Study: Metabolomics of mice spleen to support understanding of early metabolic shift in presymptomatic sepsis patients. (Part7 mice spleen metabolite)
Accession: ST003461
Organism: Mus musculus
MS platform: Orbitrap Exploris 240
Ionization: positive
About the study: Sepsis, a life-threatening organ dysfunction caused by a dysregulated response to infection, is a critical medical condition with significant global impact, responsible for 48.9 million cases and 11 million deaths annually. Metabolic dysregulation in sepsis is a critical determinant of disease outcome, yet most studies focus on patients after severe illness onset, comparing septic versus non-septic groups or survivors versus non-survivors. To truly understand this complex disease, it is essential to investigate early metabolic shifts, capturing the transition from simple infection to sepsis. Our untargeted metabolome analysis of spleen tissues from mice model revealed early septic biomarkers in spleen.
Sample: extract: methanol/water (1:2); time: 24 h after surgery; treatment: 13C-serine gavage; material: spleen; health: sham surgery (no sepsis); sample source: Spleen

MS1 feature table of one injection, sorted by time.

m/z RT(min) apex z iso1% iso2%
199.144 6.34 3.7e5 - - -
678.338 6.34 3.4e5 2 114 -
444.706 6.34 2.1e5 - - -
169.086 6.34 2.1e5 - - -
681.121 6.35 1.7e6 2 102 -
574.641 6.35 1.2e6 3 96 -
693.831 6.35 9.7e5 2 72 -
538.285 6.35 6.8e5 2 63 -
462.890 6.35 6.3e5 3 64 -
907.825 6.35 4.7e5 3 157 -
546.267 6.35 4.3e5 - - -
844.126 6.35 3.8e5 - - -
839.120 6.35 3.6e5 3 115 -
668.613 6.35 3.4e5 - - -
172.133 6.35 3.2e5 - - -
686.867 6.35 3.1e5 2 61 -
696.706 6.35 2.9e5 - - -
418.265 6.35 2.5e5 - - -
633.096 6.35 1.9e5 - - -
652.805 6.35 1.8e5 2 96 -
627.834 6.37 1.4e6 2 74 -
327.201 6.37 1.4e6 - - -
517.269 6.37 1.3e6 2 55 -
699.131 6.37 1.1e6 2 42 -
698.881 6.37 6.7e5 2 131 -
407.767 6.37 5.6e5 - - -
530.695 6.37 5.1e5 - - -
883.821 6.37 4.5e5 3 90 -
530.895 6.37 3.7e5 - - -
393.213 6.37 2.9e5 - - -
844.461 6.37 2.5e5 - - -
419.560 6.37 2.1e5 - - -
621.805 6.38 1.3e6 2 67 -
622.992 6.38 7.6e5 3 98 -
418.891 6.38 7.4e5 - - -
681.836 6.38 7.4e5 2 72 -
475.277 6.38 6.2e5 3 78 -
451.212 6.38 4.1e5 - - -
712.914 6.38 3.9e5 - - -
500.356 6.38 3.1e5 - - -
395.726 6.38 2.7e5 2 47 -
535.292 6.38 2.5e5 - - -
534.268 6.38 2.3e5 - - -
102.091 6.38 1.7e5 - - -
404.193 6.39 1.6e6 1 22 -
537.256 6.39 1.5e6 3 84 -
650.315 6.39 1.4e6 2 66 -
329.150 6.39 1.2e6 - - -
272.186 6.39 1.0e6 - - -
483.293 6.39 1.0e6 - - -
582.775 6.39 1.0e6 2 64 -
512.584 6.39 8.8e5 3 69 -
333.156 6.39 6.2e5 - - -
384.549 6.39 6.0e5 3 54 -
684.876 6.39 5.4e5 2 50 -
685.126 6.39 5.3e5 - - -
433.879 6.39 5.3e5 3 83 -
523.229 6.39 5.1e5 3 67 -
426.175 6.39 5.1e5 - - -
253.164 6.39 4.3e5 - - -
724.067 6.39 3.9e5 - - -
768.373 6.39 3.7e5 - - -
400.255 6.39 2.9e5 - - -
805.882 6.39 2.5e5 - - -
262.118 6.39 2.3e5 - - -
332.218 6.40 1.1e6 - - -
354.200 6.40 7.5e5 - - -
736.713 6.40 5.8e5 3 125 -
471.300 6.40 4.9e5 - - -
476.238 6.40 4.2e5 - - -
561.767 6.40 4.0e5 - - -
476.489 6.40 3.0e5 - - -
847.640 6.40 3.0e5 - - -
366.202 6.40 2.5e5 - - -
950.969 6.40 2.0e5 - - -
295.129 6.41 1.5e6 1 15 -
610.636 6.41 1.5e6 3 107 -
163.075 6.41 1.3e6 - - -
960.515 6.41 1.2e6 3 128 -
726.385 6.41 1.2e6 2 48 -
202.084 6.41 1.1e6 - - -
577.113 6.41 1.1e6 - - -
576.712 6.41 1.1e6 - - -
734.368 6.41 7.6e5 - - -
726.134 6.41 7.4e5 2 105 -
756.082 6.41 6.5e5 3 112 -
734.118 6.41 6.5e5 2 109 -
547.256 6.41 5.9e5 2 58 -
500.782 6.41 5.6e5 - - -
567.313 6.41 4.7e5 - - -
583.351 6.41 4.2e5 - - -
739.866 6.41 3.9e5 - - -
740.114 6.41 2.9e5 - - -
612.339 6.41 2.7e5 - - -
702.636 6.41 2.5e5 - - -
587.698 6.41 1.9e5 - - -
794.419 6.41 1.8e5 - - -
149.074 6.42 6.9e5 - - -
306.145 6.42 5.3e5 - - -
692.362 6.42 3.6e5 - - -
